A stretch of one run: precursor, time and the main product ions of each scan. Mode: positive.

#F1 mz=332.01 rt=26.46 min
# +++, over 33%
202.05	221.40	294.36
# ++, 8 to 33%
196.57	196.65	196.73	202.14	332.03
# +, up to 8%
83.01	84.35	87.40	96.10	164.41	183.43	196.82	263.22	298.38	312.19

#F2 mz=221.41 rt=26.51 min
# +++, over 33%
196.65	202.05	221.41
# ++, 8 to 33%
73.59	196.60	196.73	201.97
# +, up to 8%
59.02	83.01	87.40	110.95	125.12	136.16	183.44

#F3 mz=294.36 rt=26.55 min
# +++, over 33%
196.65	202.05	221.41	294.34
# ++, 8 to 33%
196.57	196.73	201.97
# +, up to 8%
76.93	83.00	87.40	92.29	100.35	183.37	247.76	268.75

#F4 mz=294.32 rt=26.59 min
# +++, over 33%
202.05	221.41	294.33
# ++, 8 to 33%
73.58	87.40	196.57	196.60	196.65	196.73	201.97	202.14
# +, up to 8%
83.00	87.38	140.47	183.44	196.55	196.67	196.70	196.81	220.90	221.43	225.15

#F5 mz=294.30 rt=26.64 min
# +++, over 33%
202.05	221.42	294.30
# ++, 8 to 33%
73.58	196.57	196.65	196.73
# +, up to 8%
74.83	83.01	84.99	87.40	87.42	90.94	106.12	134.63	183.44

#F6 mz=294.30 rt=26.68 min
# +++, over 33%
202.05	221.41	294.28
# ++, 8 to 33%
73.57	196.57	196.60	196.65	196.73	201.97	202.13	294.26
# +, up to 8%
73.57	83.00	87.40	110.65	196.52	196.55	196.70	202.03	202.07	205.62	221.44

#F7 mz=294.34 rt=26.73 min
# +++, over 33%
196.65	202.05	221.40	294.33
# ++, 8 to 33%
87.40	196.57	196.73	201.97	202.14	294.36
# +, up to 8%
70.05	83.00	87.37	87.42	159.31	183.77	184.26	196.55	196.60	196.70	268.27	294.39

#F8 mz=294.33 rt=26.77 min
# +++, over 33%
202.05	221.40	294.36
# ++, 8 to 33%
73.59	196.57	196.65	196.73
# +, up to 8%
83.00	87.40	135.09	153.05	222.84	248.24

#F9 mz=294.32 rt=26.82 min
# +++, over 33%
202.05	221.39	294.38
# ++, 8 to 33%
73.60	196.57	196.65	196.73
# +, up to 8%
83.00	87.40	124.90	126.91	140.41	185.17	268.74	289.12

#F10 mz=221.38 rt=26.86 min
# +++, over 33%
196.65	202.06	221.38
# ++, 8 to 33%
73.59	196.57	196.60	196.73	201.97	202.14
# +, up to 8%
53.13	56.63	60.01	63.87	69.97	83.00	87.38	87.40	87.42	89.54	196.52	196.55	196.70

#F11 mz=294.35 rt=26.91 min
# +++, over 33%
202.06	221.39	294.36
# ++, 8 to 33%
196.57	196.65	196.73	201.97	202.14
# +, up to 8%
83.00	87.40	182.79	183.44	196.47	196.55	196.60	196.62	196.70	196.74	209.48	210.70	221.37	294.30

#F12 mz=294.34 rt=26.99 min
# +++, over 33%
202.05	221.39	294.37
# ++, 8 to 33%
73.59	196.57	196.65	196.73	201.97	202.14
# +, up to 8%
74.33	83.00	87.38	87.40	87.42	107.13	150.39	162.82	170.93	196.60	196.70	207.38	260.94

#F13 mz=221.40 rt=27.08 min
# +++, over 33%
202.06	221.41
# ++, 8 to 33%
73.59	87.40	196.57	196.65	196.73	201.97
# +, up to 8%
62.99	83.01	107.42	162.97	172.00	197.79

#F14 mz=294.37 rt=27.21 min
# +++, over 33%
202.06	221.40	294.37
# ++, 8 to 33%
73.59	196.57	196.65	196.73	201.98
# +, up to 8%
75.34	83.00	87.40	163.69	169.27	198.95	217.27	227.47

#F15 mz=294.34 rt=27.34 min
# +++, over 33%
202.05	221.41	294.37
# ++, 8 to 33%
196.57	196.60	196.65	196.73	201.97	202.14
# +, up to 8%
83.00	87.40	87.42	147.71	183.36	183.43	192.42	196.55	196.63	201.95	248.89	253.38	294.30

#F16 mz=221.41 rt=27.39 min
# +++, over 33%
196.65	202.06	221.41
# ++, 8 to 33%
73.59	87.40	196.57	196.73	201.97	202.14
# +, up to 8%
73.59	83.00	87.42	99.66	138.02	140.46	163.50	183.22	196.52	196.55	196.60	196.75	196.81

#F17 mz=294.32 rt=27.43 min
# +++, over 33%
202.06	221.41	294.33
# ++, 8 to 33%
73.58	196.57	196.65	196.73	201.98	202.14	294.30
# +, up to 8%
73.58	83.00	87.38	87.40	87.43	118.57	183.00	196.60	196.70	196.75	202.23	294.41

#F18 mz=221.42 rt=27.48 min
# +++, over 33%
202.06	221.42
# ++, 8 to 33%
73.59	196.65	196.73
# +, up to 8%
66.23	73.02	79.01	83.00	87.40	89.81	110.07	148.13	157.45	176.04	196.57

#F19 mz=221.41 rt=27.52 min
# +++, over 33%
196.65	202.06	221.41
# ++, 8 to 33%
73.59	73.59	87.40	196.57	196.73	201.97	202.14
# +, up to 8%
51.60	58.88	83.01	87.38	87.42	87.42	144.97	146.07	183.42	196.60	196.70	221.39

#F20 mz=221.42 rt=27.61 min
# +++, over 33%
202.06	221.43
# ++, 8 to 33%
73.58	196.57	196.65	196.73	201.97
# +, up to 8%
83.01	87.40	88.65	185.33

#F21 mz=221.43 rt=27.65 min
# +++, over 33%
202.06	221.42
# ++, 8 to 33%
73.59	196.57	196.65	196.73	201.98
# +, up to 8%
52.89	67.27	83.01	87.40	90.86	97.06	158.77

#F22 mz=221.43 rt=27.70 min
# +++, over 33%
202.05	221.43
# ++, 8 to 33%
73.59	196.57	196.65	196.73	201.97
# +, up to 8%
73.90	83.01	87.40	99.24	138.02	158.20	162.83	181.80	183.43

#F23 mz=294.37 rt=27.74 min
# +++, over 33%
202.06	221.42	294.34
# ++, 8 to 33%
73.59	196.57	196.65	196.73	201.97
# +, up to 8%
75.64	83.01	87.40	113.56	153.19	160.02	183.43	194.18	196.99	279.23	281.78

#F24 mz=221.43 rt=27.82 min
# +++, over 33%
202.06	221.43
# ++, 8 to 33%
73.59	196.65	196.73
# +, up to 8%
54.02	56.71	68.44	83.00	87.40	89.89	139.89	154.87	183.21	188.74	201.25

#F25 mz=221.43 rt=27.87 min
# +++, over 33%
196.65	202.06	221.43
# ++, 8 to 33%
73.59	196.57	196.73	201.97	202.14
# +, up to 8%
73.58	73.58	83.01	87.38	87.40	110.96	160.91	183.07	196.60	196.69	196.75	202.03	202.08	202.23

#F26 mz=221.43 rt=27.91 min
# +++, over 33%
202.06	221.43
# ++, 8 to 33%
73.59	196.57	196.65	196.73	201.97
# +, up to 8%
52.98	62.03	83.01	87.40	108.37	147.71	183.43	219.74

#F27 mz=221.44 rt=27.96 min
# +++, over 33%
196.65	202.06	221.43
# ++, 8 to 33%
73.59	73.60	196.57	196.73	201.98	202.14
# +, up to 8%
74.28	83.01	84.42	87.40	87.41	104.17	140.41	183.43	196.60	196.70	196.81	202.08	221.29

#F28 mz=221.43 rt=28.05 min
# +++, over 33%
202.06	221.44
# ++, 8 to 33%
73.59	196.56	196.64	196.72	201.97
# +, up to 8%
83.01	87.40	183.00	191.19

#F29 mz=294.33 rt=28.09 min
# +++, over 33%
202.06	221.43	294.33
# ++, 8 to 33%
73.58	196.57	196.65	196.73	201.97
# +, up to 8%
83.01	87.40	101.42	141.00	183.01	183.44	220.09	228.11	246.14	255.13	280.89

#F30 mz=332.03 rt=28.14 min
# +++, over 33%
196.65	202.05	221.43	294.36
# ++, 8 to 33%
196.57	196.72	201.97	202.13	294.33	332.03
# +, up to 8%
87.37	87.40	87.41	87.42	93.15	128.20	183.44	196.60	196.69	196.79	202.21	312.19

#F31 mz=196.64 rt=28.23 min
# +++, over 33%
55.36	196.56	196.64	196.72
# ++, 8 to 33%
73.57	73.58	73.58	73.58	73.59	83.01	87.37	87.40	113.33	183.02	196.60	196.69
# +, up to 8%
62.08	62.69	68.55	85.95

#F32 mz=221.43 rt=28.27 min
# +++, over 33%
202.05	221.43
# ++, 8 to 33%
73.59	87.40	196.65	196.73	201.97	202.13
# +, up to 8%
67.05	83.01	87.38	89.77	140.09	152.66	173.82	183.02	196.57	196.60	196.62	196.70	201.55	201.89

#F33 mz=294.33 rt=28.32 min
# +++, over 33%
202.05	221.43	294.36
# ++, 8 to 33%
73.59	196.57	196.65	196.73	201.97	202.14
# +, up to 8%
83.01	87.38	87.40	87.42	126.82	131.09	131.95	140.43	183.38	196.60	196.70	196.74	221.37

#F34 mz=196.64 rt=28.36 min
# +++, over 33%
55.36	73.58	196.64
# ++, 8 to 33%
83.01	87.37	87.40	87.42	196.56	196.59	196.67	196.69	196.72	196.80
# +, up to 8%
52.08	53.12	54.93	57.07	61.18	83.56	94.48	183.45

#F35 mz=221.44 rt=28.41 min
# +++, over 33%
196.65	202.05	221.44
# ++, 8 to 33%
73.58	196.56	196.72	201.97	202.14
# +, up to 8%
63.96	70.01	77.10	83.01	85.04	87.40	95.99	115.48	120.83	182.74	190.46

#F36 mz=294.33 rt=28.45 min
# +++, over 33%
202.06	221.44	294.35
# ++, 8 to 33%
196.57	196.65	196.72	201.97
# +, up to 8%
76.10	83.01	87.40	103.44	122.80	137.59	161.95	182.74	183.52	268.00

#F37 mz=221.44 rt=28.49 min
# +++, over 33%
202.06	221.44
# ++, 8 to 33%
73.58	196.56	196.64	196.72	201.97	202.14
# +, up to 8%
55.99	61.05	61.91	83.01	87.40	107.99	129.93	139.91	183.47

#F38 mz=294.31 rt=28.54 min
# +++, over 33%
202.05	221.43	294.29
# ++, 8 to 33%
73.57	196.56	196.64	196.72	201.97	202.14
# +, up to 8%
72.97	79.30	83.01	85.97	87.40	168.53	183.47	190.24	220.92	284.86

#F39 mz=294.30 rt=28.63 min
# +++, over 33%
202.06	221.44	294.29
# ++, 8 to 33%
73.57	196.56	196.64	196.72
# +, up to 8%
83.01	87.40	140.93	166.98	183.47	187.34	190.99	216.96	224.93	286.85

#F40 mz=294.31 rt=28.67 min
# +++, over 33%
202.05	221.44	294.33
# ++, 8 to 33%
73.58	87.40	196.56	196.64	196.72	201.97	202.14	294.30	294.37
# +, up to 8%
73.58	73.58	83.01	87.42	183.04	196.59	196.69	221.42	294.26	294.40

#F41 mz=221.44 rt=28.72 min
# +++, over 33%
202.05	221.44
# ++, 8 to 33%
73.58	196.57	196.60	196.65	196.73	201.97	202.14
# +, up to 8%
61.98	73.58	73.59	83.00	87.40	87.42	140.45	183.47	196.52	196.70	196.78	196.81	197.56

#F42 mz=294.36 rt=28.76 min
# +++, over 33%
196.65	202.06	221.44	294.35
# ++, 8 to 33%
73.59	196.57	196.73	201.97	202.14	294.32
# +, up to 8%
73.58	83.01	86.60	87.40	87.42	183.48	196.55	196.60	196.62	196.67	196.69	202.22

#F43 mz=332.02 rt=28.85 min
# +++, over 33%
202.06	221.44	294.34
# ++, 8 to 33%
87.40	196.57	196.65	196.73	201.97	202.14	332.03
# +, up to 8%
83.01	87.37	87.42	95.83	140.27	183.26	196.60	196.69	221.47	273.13	294.38	312.19

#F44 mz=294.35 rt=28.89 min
# +++, over 33%
196.64	202.05	221.44	294.36
# ++, 8 to 33%
73.59	196.56	196.72	201.97	202.14
# +, up to 8%
73.59	83.01	87.40	87.42	126.55	174.37	183.47	196.59	196.69	216.81	230.65	244.08	294.29

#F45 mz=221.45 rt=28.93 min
# +++, over 33%
202.06	221.45
# ++, 8 to 33%
73.59	196.56	196.64	196.72	202.14
# +, up to 8%
72.12	83.01	87.37	87.40

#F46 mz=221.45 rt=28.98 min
# +++, over 33%
202.05	221.45
# ++, 8 to 33%
73.59	196.57	196.60	196.64	196.72	201.97	202.14
# +, up to 8%
73.58	73.59	73.60	82.19	83.01	87.37	87.40	129.00	140.45	180.17	196.69	196.74	202.08

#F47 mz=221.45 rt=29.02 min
# +++, over 33%
196.64	202.05	221.45
# ++, 8 to 33%
73.59	196.56	196.72	201.97	202.13
# +, up to 8%
57.33	68.77	73.59	83.01	87.40	87.42	146.34	183.48	196.51	196.59	196.69	196.74	202.03	202.22

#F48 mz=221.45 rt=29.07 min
# +++, over 33%
196.64	202.05	221.45
# ++, 8 to 33%
73.59	196.56	196.72	201.97	202.13
# +, up to 8%
83.00	87.37	87.40	87.42	89.82	110.99	183.42	196.54	196.59	196.61	196.69	206.79	221.39	221.50

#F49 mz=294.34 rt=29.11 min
# +++, over 33%
196.64	202.05	221.45	294.35
# ++, 8 to 33%
73.59	196.56	196.72	201.97
# +, up to 8%
83.01	87.40	98.94	102.23	148.75	183.48	250.89	260.82	289.83

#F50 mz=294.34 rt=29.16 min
# +++, over 33%
202.05	221.45	294.34
# ++, 8 to 33%
73.59	196.56	196.64	196.72	201.97	202.13
# +, up to 8%
77.06	78.11	83.01	87.40	89.92	113.47	116.90	119.01	151.96	152.52	186.85

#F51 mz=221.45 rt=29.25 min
# +++, over 33%
196.64	202.05	221.45
# ++, 8 to 33%
73.59	196.72	202.13
# +, up to 8%
58.58	83.00	87.40	108.62	124.76	196.51

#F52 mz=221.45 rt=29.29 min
# +++, over 33%
202.05	221.45
# ++, 8 to 33%
73.59	196.56	196.64	196.72	201.97
# +, up to 8%
55.50	60.96	83.00	87.39	115.08	134.98	139.06	148.60

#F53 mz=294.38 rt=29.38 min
# +++, over 33%
196.64	202.05	221.45	294.37
# ++, 8 to 33%
73.59	196.56	201.97	202.13	294.34
# +, up to 8%
73.59	83.01	87.40	87.42	107.85	128.16	196.59	196.69	196.72	202.02	221.48	230.24	260.95

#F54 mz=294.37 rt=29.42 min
# +++, over 33%
196.64	202.05	221.46	294.38
# ++, 8 to 33%
73.60	196.56	196.71	201.97	202.13
# +, up to 8%
73.59	83.01	87.39	87.42	108.50	183.48	196.59	196.60	196.69	221.20	294.31	294.43	294.44

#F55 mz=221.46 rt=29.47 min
# +++, over 33%
202.05	221.46
# ++, 8 to 33%
73.60	73.60	73.60	196.56	196.58	196.63	196.71	201.97	202.13
# +, up to 8%
83.01	87.37	87.39	119.22	129.26	183.41	196.54	196.68	196.78	201.70	202.03

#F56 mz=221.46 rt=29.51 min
# +++, over 33%
196.63	202.05	221.46
# ++, 8 to 33%
73.59	196.55	196.71	201.96	202.13
# +, up to 8%
79.60	83.00	87.38	87.39	87.39	87.42	108.52	118.19	122.26	145.82	196.59	196.61	196.68	201.98

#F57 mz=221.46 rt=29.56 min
# +++, over 33%
196.64	202.05	221.47
# ++, 8 to 33%
73.60	196.56	196.72
# +, up to 8%
50.97	61.06	79.89	83.00	87.39	89.90	146.13	177.02	183.42	208.88	213.97

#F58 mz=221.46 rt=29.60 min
# +++, over 33%
202.05	221.47
# ++, 8 to 33%
73.59	196.56	196.59	196.64	196.72	201.96	202.13
# +, up to 8%
83.01	87.37	87.39	92.62	101.64	108.98	120.19	131.48	140.36	179.45	183.06	196.54	196.68

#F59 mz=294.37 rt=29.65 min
# +++, over 33%
196.64	202.05	221.47	294.34
# ++, 8 to 33%
73.58	196.56	196.72
# +, up to 8%
74.09	83.01	87.40	100.95	125.94	153.19	183.49	221.41	243.27

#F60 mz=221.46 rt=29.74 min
# +++, over 33%
196.64	202.05	221.46
# ++, 8 to 33%
73.59	196.56	196.72	202.13
# +, up to 8%
67.96	69.05	83.01	87.39	89.86	106.11	140.51	161.81	206.03

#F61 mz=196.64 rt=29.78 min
# +++, over 33%
55.37	73.59	196.63	196.71
# ++, 8 to 33%
63.95	73.60	80.70	83.00	87.37	87.39	105.78	196.55	196.59	196.68
# +, up to 8%
80.00	81.67	86.67	89.92	119.45	179.48

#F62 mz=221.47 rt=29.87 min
# +++, over 33%
202.05	221.47
# ++, 8 to 33%
73.59	196.56	196.64	196.72	201.96	202.13
# +, up to 8%
58.25	73.59	83.01	87.40	87.42	196.51	196.54	196.59	196.68	196.69	196.80	201.50	203.13	217.02

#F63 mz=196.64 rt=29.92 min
# +++, over 33%
55.37	73.59	196.56	196.64
# ++, 8 to 33%
83.01	87.39	151.69	174.65	183.51	196.72
# +, up to 8%
62.09	133.10	142.86

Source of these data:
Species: Streptomyces sp.
Study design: Mass spectrometry data of legonoxamine A, a hydroxamate siderophore from Streptomyces sp. MA37, deposited for GNPS.
Material: legonoxamine A (hydroxamate siderophore)
Method: HR-ESI-MS
Strain: MA37
Data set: Legonoxamine A siderophore
Repository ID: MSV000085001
